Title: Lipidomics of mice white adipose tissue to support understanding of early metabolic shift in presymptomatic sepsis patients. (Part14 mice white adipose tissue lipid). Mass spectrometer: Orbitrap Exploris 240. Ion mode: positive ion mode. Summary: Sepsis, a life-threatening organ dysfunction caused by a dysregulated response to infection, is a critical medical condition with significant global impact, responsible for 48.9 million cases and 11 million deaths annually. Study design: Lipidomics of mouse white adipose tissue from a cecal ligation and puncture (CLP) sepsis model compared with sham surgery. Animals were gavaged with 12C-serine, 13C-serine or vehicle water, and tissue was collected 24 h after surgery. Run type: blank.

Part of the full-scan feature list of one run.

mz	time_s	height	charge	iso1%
834.754	982	1.8e7	1	52
871.846	982	8.6e6	1	62
850.728	982	7.6e6	1	58
857.830	982	7.2e6	1	56
828.792	982	2.7e6	-	-
202.078	982	2.5e6	1	9
884.855	982	1.4e6	-	-
870.829	982	1.1e6	-	-
856.819	982	1.0e6	-	-
855.814	982	1.0e6	-	-
833.747	982	9.7e5	-	-
203.086	982	5.7e5	-	-
899.877	982	4.3e5	1	78
722.583	982	2.8e5	-	-
838.785	982	2.7e5	-	-
817.668	982	2.6e5	-	-
902.741	982	2.6e5	-	-
839.789	982	2.5e5	-	-
782.079	982	2.5e5	-	-
822.755	982	3.6e5	1	54
701.525	982	2.7e5	-	-
1499.411	982	2.4e5	-	-
796.739	983	1.1e6	1	60
852.800	983	5.6e5	1	71
801.693	983	5.4e5	1	53
824.769	983	2.7e5	-	-
848.770	986	4.0e5	1	61
879.741	986	3.1e5	1	71
930.847	986	2.7e5	1	60
874.786	986	5.2e5	1	64
900.802	987	3.9e5	1	70
905.757	987	2.6e5	1	52
811.759	990	3.0e5	1	30
866.818	991	3.3e5	-	-
815.710	992	3.2e5	1	60
810.755	992	5.8e5	-	-
824.770	1001	1.5e6	1	60
880.833	1001	9.5e5	1	58
829.726	1001	8.8e5	1	54
906.848	1001	4.5e5	1	56
845.699	1001	4.2e5	1	60
852.799	1001	3.9e5	1	47
866.818	1001	3.9e5	1	66
850.786	1001	7.1e5	1	61
876.801	1001	6.9e5	1	62
902.817	1001	5.5e5	1	72
855.741	1001	4.2e5	1	60
881.757	1001	3.8e5	1	57
932.864	1001	3.6e5	1	66
907.773	1001	2.8e5	1	74
958.879	1001	2.7e5	1	81
894.849	1009	5.2e5	1	64
838.786	1010	5.7e5	1	65
774.691	1010	2.8e5	-	-
700.596	1011	3.7e5	1	31
1333.322	1011	1.3e7	1	94
369.352	1011	1.0e7	1	29
1338.277	1011	5.1e6	1	95
675.678	1011	4.5e6	1	52
1332.317	1011	1.6e6	-	-
680.633	1011	1.2e6	1	46
1316.296	1011	8.4e5	1	84
1026.995	1011	7.9e5	1	71
1354.252	1011	7.8e5	1	94
696.607	1011	4.7e5	1	42
548.504	1011	2.9e5	-	-
674.672	1011	2.8e5	-	-
1337.260	1012	5.2e5	-	-
852.801	1017	8.6e5	1	58
908.864	1017	5.7e5	1	61
857.757	1017	4.4e5	1	62
878.817	1017	3.3e5	1	70
880.833	1032	6.0e5	1	60
936.895	1032	4.3e5	1	54
885.789	1032	3.4e5	1	57
964.926	1046	2.8e5	1	71
908.864	1047	3.7e5	1	60
371.240	1148	3.9e5	-	-
228.105	1187	8.4e5	-	-
721.579	1243	4.2e5	-	-
216.923	1258	3.4e5	-	-
388.394	1260	3.0e6	1	30
360.363	1260	1.5e6	1	26
304.300	1260	3.6e5	1	23
295.957	1261	7.7e5	1	7
226.952	1261	1.4e6	-	-
362.926	1261	4.1e5	-	-
217.105	1261	3.2e5	-	-
497.480	1262	6.9e5	2	69
430.914	1262	5.9e5	-	-
272.944	1262	5.0e5	1	16
331.989	1262	4.3e5	3	59
408.919	1262	3.1e5	1	21
566.889	1262	3.0e5	-	-
498.901	1262	3.0e5	-	-
242.925	1262	2.4e5	-	-
288.922	1263	8.5e5	1	4
424.897	1263	3.3e5	-	-
492.884	1263	2.4e5	-	-
